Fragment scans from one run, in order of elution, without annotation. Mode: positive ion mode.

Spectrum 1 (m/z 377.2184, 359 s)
ProductMz      Rel. Int. [%]
-----------------------------
113.062        11
134.069        15
189.028        12
211.090        13
227.201        22
233.104        24
251.083        13
255.116        12
260.079        13
263.081        33
295.364        12
297.238        100
298.247        20
329.199        14
340.300        12
358.221        13
375.241        15
377.219        100

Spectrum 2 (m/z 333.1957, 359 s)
ProductMz      Rel. Int. [%]
-----------------------------
189.081        6
189.160        5
193.007        7
207.060        8
211.095        7
227.205        22
233.071        7
242.104        17
251.081        6
263.061        6
263.080        9
293.022        6
295.006        8
299.169        7
305.051        6
313.177        7
323.052        6
333.192        100

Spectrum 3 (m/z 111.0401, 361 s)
ProductMz      Rel. Int. [%]
-----------------------------
88.023         100
97.033         63
101.951        22
103.047        18
108.012        18

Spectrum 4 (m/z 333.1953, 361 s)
ProductMz      Rel. Int. [%]
-----------------------------
148.057        7
152.065        5
167.063        7
212.099        6
219.058        5
220.094        8
227.199        6
228.195        5
233.107        5
242.109        11
249.082        6
254.935        4
263.076        5
300.891        6
301.190        6
331.164        8
331.224        5
333.193        100

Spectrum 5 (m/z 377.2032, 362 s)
ProductMz      Rel. Int. [%]
-----------------------------
167.068        7
173.039        8
191.085        7
203.063        7
212.095        8
220.097        7
233.094        7
250.146        8
251.076        7
272.904        8
290.893        9
293.177        10
297.241        100
321.896        6
335.223        9
355.206        11
357.161        7
366.868        10

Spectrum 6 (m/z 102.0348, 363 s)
ProductMz      Rel. Int. [%]
-----------------------------
84.961         46
88.024         83
90.045         22
97.029         100

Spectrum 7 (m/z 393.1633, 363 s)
ProductMz      Rel. Int. [%]
-----------------------------
153.021        40
230.980        55
243.161        40
257.124        52
287.190        37
288.188        35
289.164        100
307.334        40
325.150        66
331.222        77
345.188        45
349.228        39
351.860        39
369.234        42
373.192        40
377.201        37
381.837        54
391.130        45

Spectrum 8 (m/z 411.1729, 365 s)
ProductMz      Rel. Int. [%]
-----------------------------
226.177        19
229.147        19
244.166        19
251.999        21
261.169        27
264.170        20
268.876        19
269.185        18
277.225        19
310.311        68
313.201        18
386.173        19
392.869        20
393.166        56
393.298        44
394.167        19
394.457        17
411.176        100

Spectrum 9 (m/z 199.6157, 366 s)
ProductMz      Rel. Int. [%]
-----------------------------
95.086         57
99.126         45
109.104        51
111.124        37
113.984        63
137.124        31
150.007        100
168.019        83
179.102        50
181.154        8
183.892        41
186.028        65
189.868        7
189.926        8
190.229        6
192.112        54
193.196        31
197.919        39

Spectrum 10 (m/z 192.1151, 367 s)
ProductMz      Rel. Int. [%]
-----------------------------
95.085         31
113.986        82
131.998        100
150.010        68
151.106        14
156.974        18
168.017        93
171.017        27
171.108        31
173.027        31
174.977        86
178.845        7
186.027        94
190.094        5

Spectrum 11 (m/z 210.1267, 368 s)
ProductMz      Rel. Int. [%]
-----------------------------
85.100         30
113.987        72
123.117        10
150.009        100
150.975        8
151.144        33
167.945        38
168.021        49
181.109        45
183.109        31
186.030        33
187.037        42
189.006        25
191.030        50
193.190        32
197.224        36

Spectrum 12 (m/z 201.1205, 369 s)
ProductMz      Rel. Int. [%]
-----------------------------
86.083         36
113.984        44
131.996        5
136.946        9
143.974        26
145.120        34
149.013        68
155.977        39
168.018        100
168.053        33
176.984        56
181.106        25
183.955        82
191.035        12

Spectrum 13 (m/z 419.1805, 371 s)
ProductMz      Rel. Int. [%]
-----------------------------
158.123        5
214.866        7
240.987        10
244.918        7
269.926        5
309.897        6
318.906        8
330.382        6
340.387        5
341.262        27
365.145        13
366.142        7
383.154        27
384.179        6
395.219        5
401.167        16
402.164        11
419.177        100

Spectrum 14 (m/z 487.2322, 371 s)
ProductMz      Rel. Int. [%]
-----------------------------
187.135        4
277.095        6
290.907        3
296.236        4
301.908        3
309.907        3
325.924        3
328.849        3
350.877        4
367.283        6
449.198        3
456.521        4
479.281        5
484.983        4
485.210        11
485.287        4
485.308        4
487.229        100

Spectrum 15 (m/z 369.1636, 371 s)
ProductMz      Rel. Int. [%]
-----------------------------
136.923        32
154.926        23
156.931        12
172.940        24
190.954        46
208.966        24
212.923        17
233.068        12
239.933        14
264.118        12
272.202        13
296.296        56
321.125        15
337.214        14
341.863        14
351.162        19
358.881        16
369.161        100

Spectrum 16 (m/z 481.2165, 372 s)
ProductMz      Rel. Int. [%]
-----------------------------
225.155        5
241.153        2
243.162        7
259.164        2
261.176        11
287.190        9
313.207        3
331.215        9
357.213        2
368.313        2
375.239        11
376.248        4
399.241        2
401.255        13
419.269        15
420.266        6
421.268        2
481.214        100

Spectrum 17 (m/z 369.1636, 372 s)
ProductMz      Rel. Int. [%]
-----------------------------
136.920        13
154.931        13
173.944        11
175.137        12
183.087        10
190.955        30
208.966        43
266.853        16
280.182        12
296.292        46
297.299        21
313.867        10
321.128        11
330.390        10
351.147        15
361.380        11
367.235        18
369.162        100

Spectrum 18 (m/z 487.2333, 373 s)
ProductMz      Rel. Int. [%]
-----------------------------
236.095        3
259.074        3
295.908        4
310.908        3
314.192        3
337.173        3
347.815        3
367.286        3
383.288        3
390.102        3
401.364        3
401.476        4
407.344        4
419.825        5
459.145        3
485.200        7
485.327        4
487.230        100

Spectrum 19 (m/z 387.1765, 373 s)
ProductMz      Rel. Int. [%]
-----------------------------
109.102        14
136.922        18
154.935        42
190.955        26
209.041        12
243.165        13
265.140        13
271.171        12
289.205        21
310.903        13
319.843        16
335.134        13
348.867        14
351.149        16
367.206        14
369.162        100
371.153        16
387.174        57

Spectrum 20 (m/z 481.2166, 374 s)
ProductMz      Rel. Int. [%]
-----------------------------
139.053        3
225.149        4
241.150        6
243.165        3
259.162        4
261.173        5
269.178        3
277.092        3
277.168        4
279.193        3
287.191        4
331.217        4
349.807        3
375.239        10
401.255        9
419.271        22
420.269        6
481.215        100

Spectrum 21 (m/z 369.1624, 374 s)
ProductMz      Rel. Int. [%]
-----------------------------
91.057         10
136.921        9
157.085        13
190.956        20
207.052        9
208.956        24
225.862        11
246.078        13
269.919        11
276.153        10
279.920        12
296.295        43
297.293        12
321.121        12
322.130        10
324.324        9
351.155        17
369.160        100

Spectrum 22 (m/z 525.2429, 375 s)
ProductMz      Rel. Int. [%]
-----------------------------
189.042        5
207.053        4
225.154        6
233.070        8
241.154        4
243.169        6
279.178        6
313.208        7
331.215        7
332.227        4
349.221        5
401.257        10
419.267        14
443.286        4
445.282        36
446.289        8
488.806        5
525.241        100

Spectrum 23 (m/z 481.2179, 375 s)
ProductMz      Rel. Int. [%]
-----------------------------
89.045         8
99.082         11
169.022        11
213.113        12
251.084        8
284.993        9
357.238        15
375.247        21
376.263        8
380.867        9
401.255        14
402.264        11
419.269        14
425.843        11
450.265        8
461.765        8
478.967        9
481.216        100

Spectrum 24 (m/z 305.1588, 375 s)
ProductMz      Rel. Int. [%]
-----------------------------
91.058         6
211.205        4
231.095        8
231.897        7
242.846        5
249.899        6
275.159        20
276.157        4
280.830        4
282.263        5
282.966        2
284.164        6
284.285        3
288.887        8
300.919        9
305.158        100

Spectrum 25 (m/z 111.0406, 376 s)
ProductMz      Rel. Int. [%]
-----------------------------
74.974         65
79.019         65
88.025         100
100.029        92

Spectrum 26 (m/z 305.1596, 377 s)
ProductMz      Rel. Int. [%]
-----------------------------
138.133        44
165.029        44
181.119        13
184.995        9
222.884        56
230.923        39
249.107        45
265.146        44
267.128        60
275.144        28
277.166        38
279.144        38
283.029        47
286.137        31
290.894        29
292.971        47
293.160        26
303.150        100

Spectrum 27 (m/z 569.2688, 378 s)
ProductMz      Rel. Int. [%]
-----------------------------
189.045        7
227.200        20
228.212        3
233.066        3
251.084        3
277.093        6
287.185        6
313.213        4
331.218        7
357.225        4
375.238        7
445.287        6
447.296        3
489.312        28
490.313        8
512.752        3
553.406        4
569.265        100

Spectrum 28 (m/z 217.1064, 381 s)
ProductMz      Rel. Int. [%]
-----------------------------
109.097        2
119.001        7
131.002        14
149.012        17
167.023        14
168.012        7
173.050        7
175.969        7
177.931        7
185.047        5
195.124        9
200.930        8
205.190        7
217.108        100

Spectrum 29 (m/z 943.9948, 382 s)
ProductMz      Rel. Int. [%]
-----------------------------
117.096        9
203.056        6
265.136        6
360.210        7
379.197        7
522.755        6
626.782        7
629.398        8
657.216        15
663.302        7
675.190        8
728.681        7
750.720        9
860.194        6
871.999        7
876.978        7
905.040        8
943.992        100

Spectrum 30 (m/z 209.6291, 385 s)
ProductMz      Rel. Int. [%]
-----------------------------
97.104         27
108.096        27
109.102        65
112.990        17
127.158        21
131.004        35
149.014        74
167.025        78
182.036        52
182.938        63
185.028        21
189.118        25
192.999        29
193.965        23
195.086        22
197.119        58
198.117        100
205.046        30

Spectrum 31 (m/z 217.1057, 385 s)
ProductMz      Rel. Int. [%]
-----------------------------
95.086         6
104.919        5
111.081        6
113.094        5
124.120        7
128.103        3
149.128        1
167.023        16
176.102        5
195.114        4
204.119        13
205.196        4
215.061        5
217.105        100

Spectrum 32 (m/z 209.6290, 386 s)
ProductMz      Rel. Int. [%]
-----------------------------
85.109         19
95.083         23
109.101        32
110.995        25
123.118        28
131.001        61
134.029        21
146.013        27
149.015        65
167.023        100
182.027        34
187.116        22
188.116        38
193.191        18
194.906        22
199.062        29
200.040        20
208.129        38

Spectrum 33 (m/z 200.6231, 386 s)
ProductMz      Rel. Int. [%]
-----------------------------
92.985         88
100.994        100
123.120        75
132.007        65
138.978        48
149.017        50
151.808        24
167.021        72
174.060        33
175.105        58
185.035        41
197.246        21
197.901        17

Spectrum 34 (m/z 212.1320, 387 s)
ProductMz      Rel. Int. [%]
-----------------------------
84.961         44
94.074         52
116.003        28
116.988        34
128.003        25
131.003        87
146.011        43
149.014        72
167.024        100
171.064        26
173.923        18
174.074        39
174.970        38
182.039        46
185.033        27
193.950        46
197.093        25
199.124        44

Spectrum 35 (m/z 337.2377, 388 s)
ProductMz      Rel. Int. [%]
-----------------------------
157.018        100
181.096        52
186.088        87
217.075        87
230.931        82
242.921        62
275.192        61
277.099        56
281.909        62
282.247        50
306.867        73
306.898        34
308.900        47
319.878        66
328.932        64
333.338        17

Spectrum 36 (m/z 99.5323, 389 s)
ProductMz      Rel. Int. [%]
-----------------------------
79.020         36
88.023         100
89.022         19
91.029         38
97.029         61

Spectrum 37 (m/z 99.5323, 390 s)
ProductMz      Rel. Int. [%]
-----------------------------
88.025         100
89.027         17
97.028         42
98.010         11

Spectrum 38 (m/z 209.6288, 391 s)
ProductMz      Rel. Int. [%]
-----------------------------
99.082         27
99.120         30
105.031        5
123.121        10
144.091        13
149.009        39
167.027        45
189.113        100
193.119        5
198.122        58
200.782        37

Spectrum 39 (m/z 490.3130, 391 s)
ProductMz      Rel. Int. [%]
-----------------------------
184.936        10
213.229        9
217.091        10
241.217        14
248.198        11
265.171        12
283.156        9
312.832        9
407.303        11
416.703        9
435.308        10
453.191        10
484.909        10
487.352        20
487.816        13
488.369        20
488.786        10
490.311        100

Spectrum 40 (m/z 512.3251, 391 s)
ProductMz      Rel. Int. [%]
-----------------------------
134.087        16
147.100        16
205.920        16
213.063        18
233.227        16
297.072        16
336.070        16
339.149        16
360.359        16
379.178        18
436.206        15
479.094        15
490.789        20
498.503        19
507.495        31
510.324        17
510.807        26
512.318        100

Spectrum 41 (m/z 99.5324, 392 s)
ProductMz      Rel. Int. [%]
-----------------------------
79.018         11
83.046         16
88.024         100
97.029         56

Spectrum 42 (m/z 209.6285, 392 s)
ProductMz      Rel. Int. [%]
-----------------------------
109.103        19
112.989        20
116.986        15
119.002        14
123.117        17
131.002        17
149.013        56
167.024        34
171.106        23
178.068        22
180.136        25
189.117        47
190.038        15
190.955        17
191.940        17
197.195        19
198.043        15
198.125        100

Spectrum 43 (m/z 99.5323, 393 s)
ProductMz      Rel. Int. [%]
-----------------------------
79.018         38
88.025         100
91.028         15
97.029         79

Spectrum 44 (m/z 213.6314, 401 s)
ProductMz      Rel. Int. [%]
-----------------------------
86.975         14
94.016         17
97.105         19
107.084        12
111.087        21
121.100        12
137.014        17
149.010        64
151.146        13
164.984        14
167.023        83
170.157        13
184.116        19
185.031        14
193.115        22
195.167        13
202.122        100
211.125        20

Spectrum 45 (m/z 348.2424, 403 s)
ProductMz      Rel. Int. [%]
-----------------------------
97.099         22
103.038        25
205.129        27
223.932        24
237.220        43
269.922        49
271.942        25
293.182        20
304.180        20
311.190        92
311.278        30
312.261        20
320.881        32
330.187        32
330.214        25
333.186        21
338.873        20
348.241        100

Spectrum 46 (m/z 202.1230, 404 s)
ProductMz      Rel. Int. [%]
-----------------------------
135.001        72
149.007        11
151.150        48
165.987        41
167.025        46
198.116        100

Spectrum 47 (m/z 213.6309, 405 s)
ProductMz      Rel. Int. [%]
-----------------------------
123.115        17
124.120        14
127.111        11
131.005        40
139.111        12
144.037        17
149.016        27
149.131        14
167.023        49
169.161        18
177.163        13
185.043        12
185.101        15
193.121        66
193.946        13
202.122        100
202.151        12
211.126        27

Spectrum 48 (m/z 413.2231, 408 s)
ProductMz      Rel. Int. [%]
-----------------------------
256.194        13
277.204        13
283.850        14
289.908        12
293.187        21
297.220        17
310.837        11
311.189        100
329.215        32
347.289        11
357.232        11
358.801        20
367.216        14
368.875        18
385.223        18
404.904        13
405.188        13
413.223        69

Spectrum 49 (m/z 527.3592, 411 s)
ProductMz      Rel. Int. [%]
-----------------------------
107.068        1
177.116        3
187.025        1
207.211        1
219.093        1
223.154        1
252.741        1
270.170        1
327.202        1
398.380        1
413.669        1
425.037        1
473.796        2
523.827        1
525.171        1
525.351        13
525.853        12
527.356        100

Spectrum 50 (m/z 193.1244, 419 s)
ProductMz      Rel. Int. [%]
-----------------------------
97.992         41
135.040        21
152.093        15
156.946        23
174.972        100
175.971        39

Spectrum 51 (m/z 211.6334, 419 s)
ProductMz      Rel. Int. [%]
-----------------------------
86.979         22
96.088         26
97.101         26
149.011        42
153.127        23
167.027        97
170.963        24
200.126        100
209.128        51

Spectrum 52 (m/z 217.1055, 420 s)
ProductMz      Rel. Int. [%]
-----------------------------
130.996        6
174.973        5
188.980        8
209.128        12
217.103        100

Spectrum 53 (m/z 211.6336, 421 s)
ProductMz      Rel. Int. [%]
-----------------------------
97.097         23
131.007        59
139.147        20
149.011        84
150.012        23
164.926        26
167.022        100
191.121        23
192.908        26
196.953        9
201.131        28
206.985        15
207.067        20

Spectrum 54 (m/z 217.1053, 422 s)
ProductMz      Rel. Int. [%]
-----------------------------
95.088         10
116.031        7
118.862        2
125.131        3
134.996        6
149.013        22
167.022        12
168.867        5
175.969        2
175.990        1
206.127        11
207.119        8
217.105        100

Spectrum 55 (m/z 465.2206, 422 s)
ProductMz      Rel. Int. [%]
-----------------------------
163.114        15
251.169        24
269.182        31
269.252        14
271.192        18
287.187        35
289.204        17
305.196        14
307.214        36
335.064        14
359.245        16
363.225        19
368.866        16
385.261        21
403.261        16
408.181        14
463.316        18
465.224        100

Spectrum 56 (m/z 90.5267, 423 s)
ProductMz      Rel. Int. [%]
-----------------------------
79.018         29
88.025         100

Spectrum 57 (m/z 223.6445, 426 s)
ProductMz      Rel. Int. [%]
-----------------------------
85.099         16
91.057         34
98.973         24
100.993        26
109.099        12
111.076        15
130.988        22
131.008        30
133.085        17
133.137        4
149.013        33
150.015        15
167.025        100
190.046        20
191.041        23
194.116        21
202.114        5
203.131        23

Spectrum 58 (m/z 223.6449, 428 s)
ProductMz      Rel. Int. [%]
-----------------------------
95.085         20
99.116         31
116.989        30
149.012        100
167.022        27
209.953        22
221.151        34

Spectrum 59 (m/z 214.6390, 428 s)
ProductMz      Rel. Int. [%]
-----------------------------
85.098         43
97.992         59
131.009        48
132.030        55
149.015        43
167.020        100
171.142        90
185.035        46
192.989        98
195.163        33
203.126        86
209.081        56

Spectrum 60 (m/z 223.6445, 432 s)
ProductMz      Rel. Int. [%]
-----------------------------
95.082         9
118.970        5
123.115        12
131.001        27
139.147        12
149.014        27
167.022        100
185.120        22
190.962        12
192.000        3
194.132        23
203.129        35
215.079        17
217.075        9

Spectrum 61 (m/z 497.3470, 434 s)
ProductMz      Rel. Int. [%]
-----------------------------
89.063         4
133.081        4
177.115        4
198.064        5
205.916        4
221.128        5
239.236        3
283.168        9
315.120        4
317.701        4
360.367        4
370.053        4
453.992        4
487.710        3
493.868        3
495.314        3
495.360        4
497.346        100

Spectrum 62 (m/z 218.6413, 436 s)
ProductMz      Rel. Int. [%]
-----------------------------
95.085         23
97.104         15
97.994         20
98.977         18
109.103        17
121.104        37
131.001        41
134.994        16
137.010        16
139.117        20
149.013        39
151.149        26
167.023        42
185.028        40
198.131        18
207.134        28
216.136        24
217.109        100

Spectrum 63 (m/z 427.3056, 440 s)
ProductMz      Rel. Int. [%]
-----------------------------
151.098        10
161.031        15
209.091        14
233.029        12
287.207        20
289.289        16
309.212        32
326.300        15
329.892        15
332.858        11
339.221        11
383.209        10
395.245        15
419.309        15
425.133        13
425.283        12
425.321        13
427.300        100

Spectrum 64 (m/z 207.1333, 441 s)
ProductMz      Rel. Int. [%]
-----------------------------
90.949         22
93.070         22
95.082         22
96.103         5
109.099        18
114.098        19
115.999        16
131.000        16
134.999        18
149.013        100
167.024        43
185.032        14
198.128        6
205.193        21
207.133        18

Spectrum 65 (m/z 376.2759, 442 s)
ProductMz      Rel. Int. [%]
-----------------------------
95.085         26
149.133        15
205.042        13
223.048        41
265.252        47
266.257        17
281.090        14
321.211        33
339.219        100
339.282        15
340.225        18
340.270        12
357.233        19
357.295        28
367.871        14
374.230        50
374.760        20
376.272        67

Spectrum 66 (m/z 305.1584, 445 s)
ProductMz      Rel. Int. [%]
-----------------------------
303.128        4
305.156        100

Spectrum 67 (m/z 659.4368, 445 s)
ProductMz      Rel. Int. [%]
-----------------------------
176.153        8
255.226        6
265.033        6
309.280        22
319.142        6
351.128        7
365.156        6
365.365        7
379.283        8
396.835        7
448.030        6
515.319        7
529.791        6
545.058        10
656.439        15
656.462        14
657.451        10
659.431        100

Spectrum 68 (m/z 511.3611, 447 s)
ProductMz      Rel. Int. [%]
-----------------------------
109.099        5
141.892        5
186.988        5
225.099        6
247.937        5
301.218        7
349.193        8
378.882        6
386.470        6
386.980        6
394.739        6
399.858        6
451.482        6
498.491        6
507.497        15
508.266        7
509.346        8
511.358        100

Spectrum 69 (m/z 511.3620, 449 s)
ProductMz      Rel. Int. [%]
-----------------------------
225.114        5
242.916        4
257.190        7
298.692        5
299.935        4
301.142        5
328.169        7
347.904        9
353.241        7
354.131        5
403.674        6
404.321        5
413.905        5
480.280        4
498.490        5
498.994        4
508.884        4
511.361        100

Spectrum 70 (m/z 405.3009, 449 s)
ProductMz      Rel. Int. [%]
-----------------------------
213.089        22
283.259        4
320.903        14
326.791        8
340.259        10
342.176        11
368.872        18
370.655        15
381.414        6
386.908        18
405.299        100

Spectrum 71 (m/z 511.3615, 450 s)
ProductMz      Rel. Int. [%]
-----------------------------
195.103        3
196.089        3
217.159        3
254.873        3
309.275        5
313.305        3
314.181        3
334.854        2
334.903        3
370.881        4
404.490        3
462.816        2
480.475        3
498.497        11
507.498        5
509.005        3
509.357        3
511.361        100

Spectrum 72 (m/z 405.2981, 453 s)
ProductMz      Rel. Int. [%]
-----------------------------
191.110        5
232.933        11
241.935        3
248.168        9
270.244        5
301.097        1
314.873        3
340.877        5
368.872        11
370.850        5
377.155        8
378.798        5
387.873        7
388.889        6
403.784        7
405.296        100

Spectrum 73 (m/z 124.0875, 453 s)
ProductMz      Rel. Int. [%]
-----------------------------
107.062        4
124.087        100

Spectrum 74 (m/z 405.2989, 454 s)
ProductMz      Rel. Int. [%]
-----------------------------
232.931        21
264.163        8
269.233        17
272.041        16
309.278        28
332.848        18
339.847        18
344.171        16
345.206        20
352.282        16
359.246        20
369.255        20
385.314        24
386.732        22
386.891        18
387.886        13
403.755        19
405.300        100

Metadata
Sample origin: Homo sapiens
Instrument: maXis
Study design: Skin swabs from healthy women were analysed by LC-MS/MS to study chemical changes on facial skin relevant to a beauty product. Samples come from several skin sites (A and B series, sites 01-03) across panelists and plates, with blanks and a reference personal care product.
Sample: extract: ethanol-water 1:1; clinical group: healthy; material: facial skin swab; method: C18 reverse phase, ESI positive, maXis
Project: Shiseido skin samples
Tags: skin, beauty products
MassIVE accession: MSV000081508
